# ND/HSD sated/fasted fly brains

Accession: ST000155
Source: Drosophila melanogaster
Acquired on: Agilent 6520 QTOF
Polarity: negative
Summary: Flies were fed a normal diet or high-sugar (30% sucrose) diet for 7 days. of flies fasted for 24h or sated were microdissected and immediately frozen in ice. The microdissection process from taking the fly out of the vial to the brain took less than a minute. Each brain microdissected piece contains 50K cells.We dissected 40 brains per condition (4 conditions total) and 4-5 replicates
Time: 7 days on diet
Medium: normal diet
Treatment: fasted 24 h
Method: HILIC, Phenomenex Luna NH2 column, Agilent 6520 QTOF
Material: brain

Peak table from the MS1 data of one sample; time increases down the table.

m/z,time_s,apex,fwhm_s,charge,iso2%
355.266,127,1.7e3,32,-,-
387.273,127,1.3e3,11,-,-
424.329,127,1.0e3,15,-,-
631.548,127,8.8e2,17,-,-
622.540,127,8.1e2,24,-,-
247.045,127,8.0e2,17,-,-
368.240,127,6.8e2,8,-,-
697.477,128,2.3e3,36,-,-
366.336,128,2.0e3,27,1,-
812.544,128,1.8e3,34,-,-
297.046,128,1.7e3,18,-,-
338.270,128,1.3e3,31,-,-
310.306,128,1.1e3,27,-,-
324.234,128,1.0e3,10,-,-
362.208,128,9.5e2,8,-,-
122.966,128,9.3e2,15,-,-
784.574,128,8.8e2,23,1,-
833.586,128,8.1e2,24,-,-
371.069,128,7.8e2,24,-,-
241.054,128,7.7e2,19,-,-
850.497,128,7.3e2,16,-,-
655.583,128,7.3e2,22,-,-
188.938,128,7.0e2,10,-,-
204.914,128,6.8e2,7,-,-
544.451,129,2.3e3,29,1,66
290.212,129,2.3e3,21,1,-
537.508,129,1.9e3,26,-,-
267.107,129,1.1e3,33,-,-
834.586,129,1.1e3,20,-,-
688.533,129,1.1e3,7,-,-
193.043,129,1.0e3,7,-,-
654.581,129,9.2e2,27,-,-
311.237,129,9.0e2,9,-,-
423.155,129,8.9e2,13,-,-
567.539,129,8.9e2,7,-,-
386.254,129,8.9e2,35,-,-
120.036,129,7.9e2,9,-,-
732.524,129,7.7e2,18,-,-
586.510,129,7.7e2,19,-,-
675.487,129,7.7e2,19,-,-
770.569,129,7.5e2,23,-,-
211.048,129,6.9e2,18,-,-
367.211,129,6.8e2,15,-,-
349.235,129,6.7e2,14,-,-
832.593,130,1.7e3,36,-,-
308.221,130,1.5e3,20,-,-
756.561,130,1.4e3,27,1,97
156.949,130,1.3e3,30,-,-
725.511,130,1.2e3,28,-,-
538.519,130,1.1e3,22,-,-
543.463,130,1.0e3,16,-,-
417.317,130,1.0e3,25,-,-
342.251,130,9.8e2,15,-,-
388.271,130,9.3e2,44,-,-
326.234,130,8.8e2,22,-,-
149.007,130,8.8e2,34,-,-
839.558,130,8.4e2,8,-,-
352.246,130,7.6e2,36,-,-
330.222,131,2.0e3,24,-,-
364.223,131,1.4e3,15,-,-
723.493,131,1.3e3,19,-,-
170.118,131,1.2e3,23,-,-
613.539,131,1.2e3,26,-,-
253.036,131,1.0e3,13,-,-
362.211,131,1.0e3,25,-,-
358.291,131,9.6e2,15,-,-
227.199,131,9.2e2,32,-,-
856.576,131,9.0e2,15,1,-
313.257,131,8.9e2,9,-,-
116.995,131,7.3e2,5,-,-
759.571,131,7.0e2,20,-,-
876.537,131,6.8e2,7,-,-
630.553,132,2.4e3,27,1,20
570.467,132,2.3e3,29,-,-
393.216,132,1.8e3,33,-,-
156.946,132,1.3e3,7,-,-
402.309,132,1.3e3,21,-,-
302.282,132,1.2e3,18,-,-
585.510,132,1.2e3,26,-,-
98.952,132,1.1e3,30,-,-
508.475,132,1.1e3,25,-,-
364.227,132,1.1e3,15,-,-
253.218,132,1.1e3,32,-,-
618.517,132,9.9e2,29,-,-
299.034,132,9.7e2,10,-,-
404.291,132,8.1e2,12,-,-
200.128,132,8.0e2,9,-,-
717.530,132,8.0e2,8,-,-
575.490,133,2.0e3,30,1,-
391.202,133,1.5e3,7,-,-
346.220,133,1.3e3,8,-,-
150.986,133,1.2e3,21,-,-
199.161,133,1.2e3,4,-,-
672.466,133,8.1e2,36,-,-
712.310,133,7.9e2,18,-,-
373.050,133,7.4e2,22,-,-
114.925,133,7.1e2,34,-,-
350.239,134,1.8e3,29,-,-
219.174,134,1.6e3,27,-,-
168.962,134,1.2e3,29,-,-
